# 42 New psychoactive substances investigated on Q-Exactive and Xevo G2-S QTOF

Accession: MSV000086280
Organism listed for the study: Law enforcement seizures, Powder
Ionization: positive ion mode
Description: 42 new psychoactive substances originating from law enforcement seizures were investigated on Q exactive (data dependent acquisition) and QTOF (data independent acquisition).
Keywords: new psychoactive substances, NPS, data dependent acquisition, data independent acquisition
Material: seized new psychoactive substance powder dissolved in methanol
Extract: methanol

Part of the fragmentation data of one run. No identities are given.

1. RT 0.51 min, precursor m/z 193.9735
mz_values = [128.019,130.019,129.022,100.026,146.030,105.005,86.994,110.009,171.040,169.042,118.037,82.015,89.061,102.023,148.029,113.965,147.033,101.027,153.030,68.983,131.976,84.013,153.078,112.007,88.991,107.002,106.005,192.141]
intensity_values = [100,38,33,23,18,13,13,12,11,9,8,8,7,7,7,6,6,6,5,5,5,4,4,4,3,3,3,2]

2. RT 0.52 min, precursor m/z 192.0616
mz_values = [128.019,146.030,129.022,100.025,110.009,130.018,169.042,86.994,105.004,82.015,118.035,151.037,166.984,147.031,68.984,171.040,148.029,101.027]
intensity_values = [100,21,17,16,12,11,7,7,6,5,5,5,4,4,3,3,2,2]

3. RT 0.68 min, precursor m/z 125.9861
mz_values = [124.087,84.960,81.071,124.078,102.972,124.041,83.051,83.062,71.014,96.046,99.082,57.035,85.066,56.966,105.004,67.055,58.066,102.966]
intensity_values = [100,89,18,16,14,5,4,4,4,3,3,3,3,3,3,3,3,3]

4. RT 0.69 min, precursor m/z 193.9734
mz_values = [128.019,130.018,129.022,100.025,146.030,110.010,86.994,105.004,82.014,102.022,118.035,148.027,89.061,147.031,68.983,101.027,113.964,59.050,84.012,107.002,106.006,88.992,112.008,151.037,87.995,120.034,111.011]
intensity_values = [100,36,29,23,20,13,13,12,10,9,8,7,6,6,5,4,4,4,4,4,4,4,3,3,3,3,2]

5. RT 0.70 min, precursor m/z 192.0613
mz_values = [128.019,146.030,129.021,100.025,110.009,130.017,86.994,82.014,105.004,118.035,151.035,147.033,68.983,148.029,59.050,101.027,127.990]
intensity_values = [100,21,17,15,14,13,7,6,6,4,4,3,3,3,2,2,2]

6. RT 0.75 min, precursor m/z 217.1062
mz_values = [217.105,155.070,173.081,111.045,215.127,83.050,129.056,174.087,199.099,92.951,55.055,181.124,118.009,74.895,112.049,55.978,76.896]
intensity_values = [100,50,43,37,12,12,9,9,8,7,6,6,5,5,5,5,4]

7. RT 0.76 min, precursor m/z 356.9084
mz_values = [90.977,220.935,288.927,92.119,333.406,175.068,92.114,147.937,108.105]
intensity_values = [100,42,30,7,5,5,5,4,4]

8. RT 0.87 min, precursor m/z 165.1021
mz_values = [84.960,102.971,165.105,143.997,125.986,120.981,100.025]
intensity_values = [100,16,10,4,4,3,3]

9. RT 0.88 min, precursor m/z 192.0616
mz_values = [128.019,146.032,129.022,100.025,110.010,130.019,105.004,59.050,86.994,82.015,166.982,118.037,147.031,151.036,68.984,169.043,102.023]
intensity_values = [100,21,16,14,11,10,9,7,6,5,4,4,4,4,3,2,2]

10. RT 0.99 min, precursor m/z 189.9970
mz_values = [128.019,166.982,146.030,164.986,100.026,110.010,149.023,124.960,122.963,105.004,151.036,118.037,82.015,86.994,190.000,169.042,59.050,88.954,68.983]
intensity_values = [100,32,26,21,13,11,7,7,6,6,6,5,5,5,3,3,2,2,2]

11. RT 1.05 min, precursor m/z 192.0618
mz_values = [128.019,146.030,129.022,100.025,110.010,130.018,86.994,105.004,59.050,118.037,82.014,166.982,169.042,147.032,151.037,148.030,68.984,101.027]
intensity_values = [100,22,17,16,13,12,8,7,6,6,6,5,4,4,4,3,3,2]

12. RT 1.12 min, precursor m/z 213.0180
mz_values = [84.960,88.953,88.076,143.997,125.988,102.972,128.952,88.072,147.991,81.071,106.964,125.979,83.087,107.087,95.051,95.087,57.071,129.980,153.092,77.935]
intensity_values = [100,41,31,25,12,12,5,5,5,4,4,3,3,3,3,3,3,2,2,2]

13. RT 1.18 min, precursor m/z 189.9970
mz_values = [128.019,166.981,146.030,164.985,100.026,110.010,86.994,149.025,124.961,82.015,151.036,105.004,122.963,59.050,169.043,118.036,68.984]
intensity_values = [100,25,22,16,14,14,6,6,5,5,4,4,4,4,3,3,2]

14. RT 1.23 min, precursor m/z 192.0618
mz_values = [128.019,100.025,146.030,129.020,105.004,110.009,130.018,86.994,82.014,118.035,59.050,166.981,68.983,151.036,101.027,102.023,147.033,169.042,148.029,134.098,124.961]
intensity_values = [100,22,21,16,12,12,11,10,7,6,6,5,4,4,4,4,4,3,3,3,2]

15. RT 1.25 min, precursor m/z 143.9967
mz_values = [121.966,79.019,62.930,84.960,88.024,103.956,120.025,70.013,59.061,102.971]
intensity_values = [100,14,13,12,11,7,6,3,3,3]

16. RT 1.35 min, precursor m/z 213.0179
mz_values = [84.961,88.953,143.997,88.076,125.988,147.992,102.972,106.964,95.087,141.001,132.904,125.980,83.051]
intensity_values = [100,63,36,25,21,19,15,6,4,4,3,3,3]

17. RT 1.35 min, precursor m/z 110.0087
mz_values = [108.082,67.056,70.066,104.950]
intensity_values = [100,89,26,22]

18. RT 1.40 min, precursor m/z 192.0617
mz_values = [128.019,146.030,100.025,129.022,130.017,105.004,110.009,86.993,82.014,118.035,59.050,166.982,68.984,151.036,147.033,102.023,169.042,101.027,134.098,148.029]
intensity_values = [100,22,20,16,12,12,11,11,7,7,7,6,4,4,3,3,3,3,2,2]

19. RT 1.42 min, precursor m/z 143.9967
mz_values = [121.966,62.930,84.960,79.019,88.025,103.957,120.025,102.972,59.061,81.071]
intensity_values = [100,16,13,11,9,8,5,3,3,2]

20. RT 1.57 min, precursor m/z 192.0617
mz_values = [128.019,146.030,129.022,100.025,110.009,130.017,105.004,59.050,86.994,82.015,147.031,151.037,166.984,118.037,148.029,169.042]
intensity_values = [100,24,16,13,12,11,7,7,6,6,4,4,4,4,3,2]

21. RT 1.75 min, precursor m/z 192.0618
mz_values = [128.019,146.030,100.025,129.022,130.019,105.005,110.009,86.994,118.035,59.050,82.014,166.981,151.036,147.033,68.984,101.027,134.098,148.029,102.024,106.006]
intensity_values = [100,23,23,15,12,12,11,10,8,7,7,5,5,4,3,3,3,3,2,2]

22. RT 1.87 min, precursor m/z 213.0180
mz_values = [84.960,88.953,143.997,88.076,125.988,102.972,147.992,106.964,158.028,132.904,95.087,124.975,195.124,120.982,172.980,111.082,160.086,59.975,70.034]
intensity_values = [100,81,49,33,23,22,21,13,6,5,5,4,4,4,4,3,3,3,3]

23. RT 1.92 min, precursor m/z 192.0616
mz_values = [128.019,146.030,129.020,100.025,130.018,110.009,105.004,86.994,59.050,166.981,118.037,82.014,147.031,151.036,148.029,169.042,68.984]
intensity_values = [100,22,18,14,11,10,7,7,6,5,5,5,3,3,3,2,2]

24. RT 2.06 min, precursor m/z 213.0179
mz_values = [84.960,88.953,143.997,88.076,125.986,147.992,102.971,106.965,129.980,124.975,81.071,135.118,136.083,120.982,66.008,85.951]
intensity_values = [100,70,41,26,24,17,14,13,6,4,4,4,3,3,3,3]

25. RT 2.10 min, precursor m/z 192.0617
mz_values = [128.019,146.030,100.025,129.022,130.018,105.004,86.993,110.010,82.014,118.035,59.050,166.981,68.984,147.033,151.036,101.027,148.029,102.023,169.042]
intensity_values = [100,23,21,17,13,12,12,10,8,7,6,5,5,4,4,3,2,2,2]

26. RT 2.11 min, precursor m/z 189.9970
mz_values = [128.019,166.981,146.030,164.983,100.025,110.010,86.994,124.960,118.035,105.004,151.036,149.024,82.015,122.963,68.984]
intensity_values = [100,23,22,17,14,14,6,5,5,5,5,4,4,3,2]

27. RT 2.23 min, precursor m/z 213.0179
mz_values = [84.960,88.953,143.997,88.076,147.992,125.988,102.972,106.965,129.981,95.087,99.045,132.904,195.125,141.002,162.009,71.050,175.191,128.944,57.071,132.050]
intensity_values = [100,70,34,29,21,16,15,12,10,5,4,4,4,3,3,3,3,3,3,3]

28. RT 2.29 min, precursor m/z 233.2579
mz_values = [86.097,160.076,87.100,161.079]
intensity_values = [100,37,6,4]

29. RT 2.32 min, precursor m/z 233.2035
mz_values = [86.097,160.076,87.100,161.079]
intensity_values = [100,39,6,4]

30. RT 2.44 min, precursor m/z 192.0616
mz_values = [128.019,146.030,100.025,129.022,110.009,130.017,86.994,59.050,105.004,118.035,151.036,82.014,166.981,147.033,148.027,68.984,101.027]
intensity_values = [100,26,15,13,12,12,7,7,6,5,5,5,5,3,3,3,2]

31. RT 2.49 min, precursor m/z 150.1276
mz_values = [128.019,89.060,100.025,150.128,146.030,105.004,118.035,86.993,82.015,110.010,129.022,134.060,68.984,101.027,123.015,59.050,73.066]
intensity_values = [100,45,43,43,26,23,17,16,12,11,11,9,6,6,5,5,4]

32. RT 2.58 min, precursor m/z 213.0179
mz_values = [84.960,88.953,143.997,88.076,147.992,125.988,106.965,102.972,129.981,95.086,132.905,135.118,195.124,95.050,113.062,195.139,177.178,80.066,123.081,125.979,71.050,99.045,81.870,81.071,106.958]
intensity_values = [100,70,41,27,22,17,17,17,7,4,4,4,3,3,3,3,3,3,3,3,3,3,3,3,3]

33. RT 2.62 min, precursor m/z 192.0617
mz_values = [128.019,146.030,129.022,100.025,110.009,130.018,105.004,86.993,59.050,82.014,151.036,118.037,147.031,166.981,148.029,169.042,101.027]
intensity_values = [100,23,17,14,12,11,7,6,6,5,4,4,4,3,3,2,2]

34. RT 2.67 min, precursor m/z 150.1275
mz_values = [128.019,150.128,89.060,100.026,146.032,105.004,118.035,86.994,129.021,110.009,134.062,82.014,68.984,123.015,73.066,59.050,147.032,101.026]
intensity_values = [100,45,42,39,28,20,16,14,10,10,9,9,6,5,4,4,2,2]

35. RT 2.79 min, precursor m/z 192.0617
mz_values = [128.019,146.030,100.025,129.022,110.010,130.018,59.050,86.994,105.005,151.036,82.015,166.981,147.033,118.035,148.029,68.984]
intensity_values = [100,23,17,15,11,11,8,7,7,5,5,5,5,5,3,2]

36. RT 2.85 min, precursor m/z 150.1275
mz_values = [128.019,150.128,89.060,100.025,146.030,105.004,118.035,86.993,129.021,82.014,110.010,134.060,68.983,59.050,73.066,123.015,121.030,101.026]
intensity_values = [100,43,42,36,28,25,17,14,13,11,11,8,7,5,4,2,2,2]

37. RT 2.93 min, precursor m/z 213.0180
mz_values = [84.960,88.953,143.997,88.077,125.986,147.992,102.972,106.965,129.981,95.087,195.125,99.046,195.142,125.980,65.015,89.061]
intensity_values = [100,79,41,25,22,22,17,15,5,5,5,5,4,3,3,3]

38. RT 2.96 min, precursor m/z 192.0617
mz_values = [128.019,146.030,129.022,100.025,130.019,110.010,105.004,86.994,59.050,118.035,82.014,151.036,147.031,166.981,148.029,68.984]
intensity_values = [100,24,17,14,12,12,8,6,6,5,5,4,4,4,3,3]

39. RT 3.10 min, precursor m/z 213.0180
mz_values = [84.960,88.953,143.999,147.990,88.076,102.972,125.988,106.964,129.980,162.009,95.087,107.087,89.061,81.071,166.002,137.984,141.002,97.066,95.051,184.940,159.827,106.118]
intensity_values = [100,66,31,22,22,19,17,6,6,5,4,4,4,3,3,3,3,3,3,3,3,3]

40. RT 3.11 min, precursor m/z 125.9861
mz_values = [124.087,84.961,81.071,124.078,102.972,124.040,58.066,85.066,109.066,59.065]
intensity_values = [100,38,23,19,8,5,5,4,4,3]

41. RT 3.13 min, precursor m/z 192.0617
mz_values = [128.019,146.030,129.022,100.025,130.018,110.010,105.004,86.994,59.050,118.035,82.014,151.036,166.982,147.031,68.984,148.027]
intensity_values = [100,23,16,15,13,12,7,6,6,6,5,5,4,3,3,3]

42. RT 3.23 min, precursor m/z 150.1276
mz_values = [128.019,150.128,89.060,100.025,146.030,105.004,118.035,86.994,110.010,134.061,82.015,129.022,123.014,68.984,59.050,73.066,88.041,147.033]
intensity_values = [100,45,42,41,26,25,17,15,10,10,9,9,7,6,4,4,2,2]

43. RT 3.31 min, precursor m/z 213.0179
mz_values = [84.960,88.953,143.997,147.992,88.076,102.972,125.988,106.965,129.981,92.117,69.071,124.975,210.924,166.001,135.118]
intensity_values = [100,83,37,28,28,17,17,15,7,6,5,4,4,4,3]

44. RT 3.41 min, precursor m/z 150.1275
mz_values = [128.019,89.060,150.128,100.025,146.030,105.004,118.035,86.993,134.060,110.009,82.014,129.022,68.984,59.050,73.066,101.027,123.015,87.045]
intensity_values = [100,42,41,38,26,24,16,14,10,10,9,8,6,5,4,4,2,2]

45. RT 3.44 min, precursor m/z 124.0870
mz_values = [124.087,122.097,84.960,88.024,79.019,56.966,96.045,100.025,81.071,106.067,113.978,77.051,55.950]
intensity_values = [100,57,14,10,9,3,3,2,2,2,1,1,1]

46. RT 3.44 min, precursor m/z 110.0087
mz_values = [108.082,67.055,70.066,69.071,56.012]
intensity_values = [100,95,73,59,34]

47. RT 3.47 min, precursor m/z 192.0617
mz_values = [128.019,146.030,100.025,129.022,130.018,110.010,86.994,59.050,105.004,147.033,82.014,151.035,118.035,166.981,148.029,68.984]
intensity_values = [100,24,15,15,12,11,7,6,6,5,5,5,5,4,3,3]

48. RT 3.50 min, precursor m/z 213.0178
mz_values = [84.960,88.953,88.076,147.989,143.997,102.972,125.987,106.965,129.980,166.003,89.061,55.901]
intensity_values = [100,93,40,40,37,16,14,14,6,5,5,3]

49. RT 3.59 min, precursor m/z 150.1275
mz_values = [128.019,89.060,150.128,100.025,146.030,105.004,118.035,86.994,129.022,134.060,82.014,110.009,68.984,123.015,126.976,59.050]
intensity_values = [100,45,43,40,26,22,16,12,12,9,9,9,6,5,2,2]

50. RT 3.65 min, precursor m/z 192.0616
mz_values = [128.019,146.030,129.022,100.025,110.009,130.018,86.994,105.004,151.036,82.014,59.050,166.984,147.033,118.035,68.984,148.029,101.027,111.011]
intensity_values = [100,19,17,15,13,13,7,7,6,6,5,4,4,3,3,3,2,2]

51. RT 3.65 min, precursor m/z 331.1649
mz_values = [86.097,98.985,331.165,160.076,258.077,90.978,87.101,74.098,159.069,174.994,99.009,92.116,306.240]
intensity_values = [100,38,24,22,14,5,5,4,3,3,2,2,2]
